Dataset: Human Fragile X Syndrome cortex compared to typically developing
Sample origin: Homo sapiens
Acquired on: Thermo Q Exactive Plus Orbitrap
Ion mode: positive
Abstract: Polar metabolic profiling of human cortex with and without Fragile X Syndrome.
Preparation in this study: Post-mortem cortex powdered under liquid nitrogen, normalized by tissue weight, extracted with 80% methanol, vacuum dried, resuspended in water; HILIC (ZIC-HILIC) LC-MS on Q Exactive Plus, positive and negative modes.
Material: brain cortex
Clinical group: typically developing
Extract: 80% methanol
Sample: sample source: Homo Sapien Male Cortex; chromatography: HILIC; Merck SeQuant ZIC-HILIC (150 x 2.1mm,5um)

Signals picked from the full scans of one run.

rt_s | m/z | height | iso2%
227 | 215.094 | 5.3e4 | -
227 | 145.097 | 4.9e4 | -
227 | 138.128 | 4.6e4 | -
227 | 99.056 | 4.6e4 | -
227 | 101.116 | 4.3e4 | -
227 | 156.050 | 3.9e4 | -
227 | 140.107 | 3.9e4 | -
228 | 124.039 | 3.1e5 | -
228 | 377.145 | 3.0e5 | -
228 | 240.102 | 1.4e5 | -
228 | 134.060 | 1.2e5 | -
228 | 255.131 | 1.1e5 | -
228 | 323.105 | 1.1e5 | -
228 | 357.213 | 1.0e5 | -
228 | 113.071 | 8.5e4 | -
228 | 154.123 | 6.9e4 | -
228 | 167.082 | 5.9e4 | -
228 | 171.185 | 4.8e4 | -
228 | 100.040 | 4.4e4 | -
228 | 137.071 | 4.3e4 | -
230 | 294.145 | 1.4e5 | -
230 | 191.085 | 1.3e5 | -
230 | 136.112 | 7.0e4 | -
230 | 140.082 | 4.7e4 | -
230 | 122.060 | 4.6e4 | -
230 | 227.085 | 3.4e4 | -
231 | 168.066 | 5.1e5 | -
231 | 96.081 | 3.2e5 | -
231 | 230.248 | 2.2e5 | -
231 | 221.095 | 1.2e5 | -
231 | 283.104 | 1.1e5 | -
231 | 143.081 | 8.1e4 | -
231 | 183.149 | 7.6e4 | -
231 | 202.053 | 3.3e4 | -
233 | 119.086 | 4.6e5 | -
233 | 137.107 | 2.5e5 | -
233 | 435.167 | 2.2e5 | -
233 | 180.088 | 2.0e5 | -
233 | 133.076 | 1.6e5 | -
233 | 278.038 | 1.4e5 | -
